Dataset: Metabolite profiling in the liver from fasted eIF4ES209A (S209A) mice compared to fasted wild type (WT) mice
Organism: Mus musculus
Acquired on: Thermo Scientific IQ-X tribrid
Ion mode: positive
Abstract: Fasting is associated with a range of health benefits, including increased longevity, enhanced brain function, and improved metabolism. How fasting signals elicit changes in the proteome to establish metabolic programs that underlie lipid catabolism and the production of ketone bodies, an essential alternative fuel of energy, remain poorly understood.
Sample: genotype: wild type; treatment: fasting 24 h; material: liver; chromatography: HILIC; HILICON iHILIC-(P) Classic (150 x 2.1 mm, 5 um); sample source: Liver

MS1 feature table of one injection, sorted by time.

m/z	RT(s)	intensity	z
903.971	698	4.5e4	-
705.224	698	4.3e4	-
769.152	698	3.6e4	-
705.306	698	3.3e4	-
763.324	698	2.8e4	-
457.270	701	2.3e5	1
247.179	701	2.1e5	-
123.594	701	1.9e5	-
268.163	701	9.8e4	-
229.155	701	3.0e4	-
246.170	703	1.7e5	-
246.162	703	5.8e4	-
705.140	703	4.3e4	-
769.062	703	3.3e4	-
124.096	703	3.2e4	-
246.205	703	3.1e4	-
769.243	703	2.7e4	-
870.418	703	2.7e4	-
216.632	707	3.4e4	-
262.129	714	2.8e4	-
325.161	715	3.5e4	-
129.102	719	1.6e5	1
423.184	719	1.5e5	1
100.076	719	1.1e5	-
169.095	719	9.1e4	-
174.124	719	7.7e4	-
340.191	719	3.7e4	-
303.203	719	3.4e4	-
185.069	719	3.2e4	-
226.086	719	3.0e4	-
99.092	720	3.6e5	1
191.077	720	8.3e4	-
85.065	720	7.3e4	-
188.140	720	7.2e4	-
117.102	720	5.8e4	-
148.110	720	4.8e4	-
210.109	720	3.5e4	-
82.065	720	3.3e4	-
212.080	720	2.5e4	-
212.086	722	8.1e4	-
147.107	722	4.9e4	-
870.457	722	4.1e4	-
810.595	735	3.5e4	-
336.916	735	3.1e4	-
870.565	735	2.8e4	-
175.119	736	3.1e5	1
200.184	736	5.1e4	-
793.495	736	3.2e4	-
991.742	736	2.8e4	-
158.081	736	2.7e4	-
74.096	738	3.1e5	-
139.123	738	5.2e4	-
203.007	738	2.4e4	-
212.105	739	6.2e4	-
445.165	739	4.7e4	-
405.200	739	4.6e4	-
421.174	739	4.5e4	-
979.262	739	4.1e4	-
881.494	739	3.7e4	-
810.666	739	3.6e4	-
297.160	739	3.3e4	-
216.067	739	3.2e4	-
164.930	739	3.2e4	-
160.181	739	3.1e4	-
939.930	739	2.9e4	-
708.873	739	2.7e4	-
940.051	741	3.3e4	-
74.071	742	2.8e4	-
146.165	744	1.3e5	-
111.055	744	9.9e4	-
370.247	744	3.5e4	-
355.155	744	3.1e4	-
128.954	746	9.8e4	-
940.172	746	4.3e4	-
189.135	746	4.2e4	-
870.528	746	3.7e4	-
104.082	749	3.1e4	-
979.217	755	4.7e4	-
114.066	757	1.6e5	-
114.055	757	4.1e4	-
82.014	757	2.9e4	-
252.163	758	2.0e5	2
325.212	758	2.7e4	-
212.165	760	1.3e5	1
870.567	760	4.1e4	-
200.128	760	4.0e4	-
546.751	760	2.6e4	-
113.035	760	2.4e4	-
274.960	761	1.4e5	-
514.859	761	1.2e5	-
149.023	761	9.1e4	-
278.862	761	8.8e4	-
519.814	761	8.5e4	-
497.832	761	7.8e4	-
113.071	761	6.7e4	-
259.937	761	6.3e4	-
288.254	761	6.2e4	-
303.903	761	5.5e4	-
754.757	761	4.4e4	-
250.988	761	2.9e4	-
